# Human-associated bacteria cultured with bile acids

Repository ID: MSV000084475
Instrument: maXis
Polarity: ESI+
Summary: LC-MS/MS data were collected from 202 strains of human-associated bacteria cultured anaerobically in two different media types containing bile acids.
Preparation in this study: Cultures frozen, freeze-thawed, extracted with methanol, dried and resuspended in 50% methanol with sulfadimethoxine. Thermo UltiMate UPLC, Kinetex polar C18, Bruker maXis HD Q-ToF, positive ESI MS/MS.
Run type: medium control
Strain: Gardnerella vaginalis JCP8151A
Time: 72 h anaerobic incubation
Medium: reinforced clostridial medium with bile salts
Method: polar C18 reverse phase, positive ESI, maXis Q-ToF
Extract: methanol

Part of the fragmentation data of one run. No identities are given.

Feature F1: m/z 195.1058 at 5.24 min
S (over 50%): [135.0279]
M (10 to 50%): [107.0312 136.0293]
W (up to 10%): [84.9392 136.9160 195.1028 137.0298 96.9088 98.0415 124.0965]

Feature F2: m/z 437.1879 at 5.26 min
S (over 50%): [437.1878]
M (10 to 50%): [141.9390 90.9594 187.0617 129.0915]
W (up to 10%): [157.0715 317.0951 144.9780 236.9428 428.0190]

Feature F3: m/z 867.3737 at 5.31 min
S (over 50%): [453.1628]
M (10 to 50%): [454.1672 437.1855 455.1684]
W (up to 10%): [460.8572 158.9497 563.1017 764.3061 638.7207 414.8742]

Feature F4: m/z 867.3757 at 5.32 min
S (over 50%): [453.1609]
M (10 to 50%): [454.1677 437.1865 455.1633 120.0644]
W (up to 10%): [110.0537 552.8143 762.8078 326.1771 460.8694]

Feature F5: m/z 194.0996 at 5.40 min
S (over 50%): [135.0296 107.0308]
M (10 to 50%): [136.0327 108.0348 121.0083]
W (up to 10%): [103.9921 87.0135 95.0206 96.0332 154.0596]

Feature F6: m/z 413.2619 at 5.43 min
S (over 50%): [119.0693]
M (10 to 50%): [135.0631 413.2611]
W (up to 10%): [158.9550 260.9334 82.9258 120.0687 117.9819 97.0458 133.0497]

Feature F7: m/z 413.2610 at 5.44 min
S (over 50%): [119.0684 413.2607]
M (10 to 50%): [91.0376 120.0713 135.0664 103.0363 121.0727]
W (up to 10%): [328.8761 332.8588 107.0711]

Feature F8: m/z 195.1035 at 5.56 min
S (over 50%): [135.0287 107.0314]
M (10 to 50%): [136.0300 91.0384]
W (up to 10%): [108.0343 114.0402 95.0319 98.0458 126.0614 106.0444]

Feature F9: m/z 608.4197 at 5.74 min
S (over 50%): [357.2733]
M (10 to 50%): [358.2767 449.2547 431.2429 467.2683]
W (up to 10%): [403.2625 450.2576 339.2630 359.2850 413.2343]

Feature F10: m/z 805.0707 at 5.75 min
S (over 50%): [415.2777]
M (10 to 50%): [416.2811 433.2887]
W (up to 10%): [434.2917 357.2741 608.4186 417.2852 608.9226 609.4230]

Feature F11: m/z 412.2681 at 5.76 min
S (over 50%): [357.2737]
M (10 to 50%): [358.2767 175.1342 221.1418 161.1183]
W (up to 10%): [133.0853 107.0703 261.1790 275.1928 243.2004]

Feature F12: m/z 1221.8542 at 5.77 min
S (over 50%): [829.5581]
M (10 to 50%): [437.2595 830.5635 831.5655 825.5484 438.2653 824.5458]
W (up to 10%): [827.5371 823.5468 826.5461]

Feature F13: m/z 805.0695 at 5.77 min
S (over 50%): [415.2775]
M (10 to 50%): [416.2813 433.2885]
W (up to 10%): [434.2922 608.4176 357.2743 608.9207 417.2842]

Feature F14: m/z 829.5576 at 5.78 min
S (over 50%): [437.2600]
M (10 to 50%): [437.1906 829.5601 438.2646 415.2769]
W (up to 10%): [438.1945 416.2788 433.2926 825.5558 757.5105]

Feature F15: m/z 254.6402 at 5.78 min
S (over 50%): [225.1217 234.1285 216.1181]
M (10 to 50%): [170.0656 95.0678 123.0227 184.0815 137.0407 197.0898 83.0661]

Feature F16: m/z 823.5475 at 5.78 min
S (over 50%): [823.5360 449.2542 437.2617]
M (10 to 50%): [450.2575 431.2487 467.2693 438.2650 415.2759 437.1901 627.3827]

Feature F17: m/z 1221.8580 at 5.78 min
S (over 50%): [829.5609 437.2602 830.5641]
M (10 to 50%): [831.5690 824.5467 438.2654]
W (up to 10%): [825.5458 826.5633 827.5395 832.5799]

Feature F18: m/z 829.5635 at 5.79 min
S (over 50%): [437.2597]
M (10 to 50%): [437.1903 829.5549 438.2618 415.2797 438.1951]
W (up to 10%): [439.2660 439.1976 757.5116 433.2906]

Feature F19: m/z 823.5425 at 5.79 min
S (over 50%): [823.5439]
M (10 to 50%): [437.2551 431.2512 467.2618 627.9011 415.2821]
W (up to 10%): [627.4108 628.4033 449.2541 438.2605]

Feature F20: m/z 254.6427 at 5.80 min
S (over 50%): [95.0665 81.0502]
M (10 to 50%): [225.1175 105.0529 157.0573 93.0527 143.0382 177.0764 91.0365 189.0345]

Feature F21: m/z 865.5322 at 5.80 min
S (over 50%): [473.2383]
M (10 to 50%): [474.2483 437.2578 475.2489 80.9271 415.2746]
W (up to 10%): [623.8900 730.9258 281.1331 207.0677]

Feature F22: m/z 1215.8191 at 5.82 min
S (over 50%): [823.5413 824.5483]
M (10 to 50%): [829.5588 825.5519 437.2610 830.5621]
W (up to 10%): [826.5488 431.2591 827.5471 824.0493]

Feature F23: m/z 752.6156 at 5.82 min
S (over 50%): [415.2789 433.2922 360.3175 416.2798]
M (10 to 50%): [361.3187 417.2841 357.2892]
W (up to 10%): [600.3713 123.1055 470.1775]

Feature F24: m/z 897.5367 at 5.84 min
S (over 50%): [851.5394 852.5506]
M (10 to 50%): [415.2787 836.5350 84.0273 416.2981]
W (up to 10%): [500.2556 853.5334 115.0322 537.2751]

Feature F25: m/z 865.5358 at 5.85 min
S (over 50%): [473.2362]
M (10 to 50%): [475.2350 474.2444 80.9292 437.2607]
W (up to 10%): [415.2753 82.9234 476.2353 845.5164 438.2731]

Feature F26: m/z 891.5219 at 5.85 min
S (over 50%): [437.2554 845.5244]
M (10 to 50%): [851.5348 415.2764 846.5343 495.2151 501.2574 438.2598 496.2181 497.2147]

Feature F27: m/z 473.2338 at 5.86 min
S (over 50%): [415.2728]
M (10 to 50%): [449.2515 413.2353 467.2658 431.2426 80.9279 416.2791 140.0514 438.2716 82.9272]

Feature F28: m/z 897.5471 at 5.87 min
S (over 50%): [851.5389]
M (10 to 50%): [437.2602 853.5417 852.5332 438.2694 854.5145 641.2170 573.2454]
W (up to 10%): [270.1598 849.5056]

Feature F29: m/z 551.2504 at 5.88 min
S (over 50%): [437.2590]
M (10 to 50%): [438.2631 505.2553]
W (up to 10%): [158.9483 467.2783 194.1093 140.0587 506.2582 399.1198 179.0594]

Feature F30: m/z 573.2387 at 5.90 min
S (over 50%): [437.2593]
M (10 to 50%): [438.2627 505.2513 497.2585 437.1842 449.2496]
W (up to 10%): [507.2433 181.1341 300.1410 529.2473]

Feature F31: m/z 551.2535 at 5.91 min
S (over 50%): [437.2639]
M (10 to 50%): [438.2613 505.2486]
W (up to 10%): [136.0603 415.2769 455.2740 511.9982 332.9068 157.0534 450.2018]

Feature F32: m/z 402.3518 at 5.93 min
S (over 50%): [283.2545]
M (10 to 50%): [284.2538 200.9400 402.3478]
W (up to 10%): [95.0568 350.9556 207.0454 281.9023 181.1026 284.7454]

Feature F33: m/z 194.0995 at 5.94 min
S (over 50%): [135.0299 107.0321]
M (10 to 50%): [194.1014]
W (up to 10%): [109.0565 121.0622 91.0329 136.0346 136.0166 138.9411 107.0555]

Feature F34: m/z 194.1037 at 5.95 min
S (over 50%): [135.0286 107.0313]
M (10 to 50%): [136.0343]
W (up to 10%): [194.1059 108.0337 124.0293 107.0676 160.0344 118.9291 94.0137]

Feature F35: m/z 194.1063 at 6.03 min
S (over 50%): [135.0283 107.0323]
M (10 to 50%): [136.0320]
W (up to 10%): [108.0363 139.1022 194.1037 80.0276 137.0728 135.9889 135.9271]

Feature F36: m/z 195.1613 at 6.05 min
S (over 50%): [135.0274 107.0322]
M (10 to 50%): [136.0327 108.0326 152.1054]
W (up to 10%): [98.0411 77.0208 137.0520 139.0866]

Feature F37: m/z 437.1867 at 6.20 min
S (over 50%): [128.9365 150.0095 160.9611 146.9882 238.2413 209.0016 407.2711 222.8797]
M (10 to 50%): [166.9237 184.8762]

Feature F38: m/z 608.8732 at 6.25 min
S (over 50%): [200.9414]
M (10 to 50%): [226.9391 378.9152 130.9413 549.2922 478.3038 312.8724 131.0554 363.1451 273.0974]

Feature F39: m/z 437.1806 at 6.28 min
S (over 50%): [158.9597 267.1516 204.0713 435.3023 143.0164 382.3158 342.1474 184.8971 233.1116 384.7484]

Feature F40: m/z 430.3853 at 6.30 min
S (over 50%): [311.2891]
M (10 to 50%): [90.9594 312.2893 158.9504 226.9411]
W (up to 10%): [430.3825 318.0110 313.2942 135.0613 102.0733]

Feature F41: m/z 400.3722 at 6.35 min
S (over 50%): [311.2827]
M (10 to 50%): [128.9363]
W (up to 10%): [133.0861 134.0875 283.2561 287.0381 155.0965 312.2916 371.2085 357.1416]

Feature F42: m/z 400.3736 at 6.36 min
S (over 50%): [311.2890]
M (10 to 50%): [312.2931 128.9366 179.0593]
W (up to 10%): [283.2498 83.0639 194.9209 331.2081 115.0367 194.9917]

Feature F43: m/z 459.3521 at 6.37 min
S (over 50%): [459.3491]
M (10 to 50%): [90.9584 184.8788 368.7280]
W (up to 10%): [378.2322 121.0847 287.1523 106.9986 232.9236 439.9700]

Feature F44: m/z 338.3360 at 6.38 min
S (over 50%): [83.0662 95.0673 97.0848]
M (10 to 50%): [100.0579 109.0837 114.0737 81.0507 338.3372 121.0823 97.0475]

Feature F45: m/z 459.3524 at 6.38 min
S (over 50%): [459.3557]
M (10 to 50%): [184.8810 140.9433 389.2639]
W (up to 10%): [416.2910 215.0222 176.0127 90.9571 226.2467 389.2073]

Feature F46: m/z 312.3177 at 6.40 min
S (over 50%): [312.3161]
W (up to 10%): [105.0165 172.1527 219.1816 84.0672 214.2077 184.8771 107.9481]

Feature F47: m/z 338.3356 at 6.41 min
S (over 50%): [83.0660 100.0574 121.0841 97.0835]
M (10 to 50%): [109.0843 95.0672 114.0737 135.1005 86.0415 97.0458]

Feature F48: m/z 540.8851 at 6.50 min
S (over 50%): [200.9414]
M (10 to 50%): [311.2924 503.1550 209.0663]
W (up to 10%): [151.1001 320.7642 107.0684 378.9048 252.8691 366.3708]

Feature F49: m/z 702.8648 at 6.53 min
S (over 50%): [226.9410]
M (10 to 50%): [158.9554 227.9362 361.3263 378.9212 128.9377 294.8544 200.9402 295.9675]
W (up to 10%): [363.1688]

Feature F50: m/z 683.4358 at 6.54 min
S (over 50%): [683.4387]
M (10 to 50%): [200.9377 552.8792 343.0292 512.9305 621.3887 352.8991 461.7849 481.3690]
W (up to 10%): [235.1545]

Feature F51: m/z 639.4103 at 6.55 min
S (over 50%): [639.4085]
M (10 to 50%): [158.9479 200.9394 399.0982 301.1260]
W (up to 10%): [184.1018 226.9417 363.8560 301.2033 135.0636]

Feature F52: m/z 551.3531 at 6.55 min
S (over 50%): [551.3518]
M (10 to 50%): [549.3320 158.9500 437.2603 174.9424]
W (up to 10%): [82.9258 210.1393 425.2146 227.8666 547.3671]

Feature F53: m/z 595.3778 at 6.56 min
S (over 50%): [595.3766]
M (10 to 50%): [252.8666 254.8615 409.0993 158.9487 283.2530 112.0365 226.9423 184.8858 226.8759]

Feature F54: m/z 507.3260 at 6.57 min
S (over 50%): [507.3287]
M (10 to 50%): [437.1957]
W (up to 10%): [101.0434 140.9478 403.2275 123.0287 378.1740 346.8050 104.0925 238.9942]

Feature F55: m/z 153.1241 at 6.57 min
S (over 50%): [153.1233]
M (10 to 50%): [125.0913 96.0621]
W (up to 10%): [80.0269 83.0407 110.0191 110.0582 136.0559 111.0720]

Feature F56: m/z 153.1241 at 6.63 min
S (over 50%): [153.1245]
M (10 to 50%): [125.0926]
W (up to 10%): [96.0644 109.0447 110.0545 123.0744 124.0587 96.0220 133.0985 137.0770]

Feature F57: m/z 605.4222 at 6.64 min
S (over 50%): [200.9393 605.4254]
W (up to 10%): [226.9435 417.2925 275.1561 602.4626 337.9288 302.8487 268.1972 540.1464]

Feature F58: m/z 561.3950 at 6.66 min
S (over 50%): [561.3907]
M (10 to 50%): [559.1198]
W (up to 10%): [360.3228 190.0249 226.9356 158.9485 284.2784 119.9882 358.8326 558.4342]

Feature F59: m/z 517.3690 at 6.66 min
S (over 50%): [517.3652]
M (10 to 50%): [184.8760 128.9356]
W (up to 10%): [285.2954 286.8503 195.0831 107.9489 221.1769 99.0304 281.0464]

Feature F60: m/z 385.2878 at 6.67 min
S (over 50%): [385.2882]
M (10 to 50%): [184.8762 144.9790 83.9584]
W (up to 10%): [383.2952 121.0111 250.1662 166.0446 148.9224]
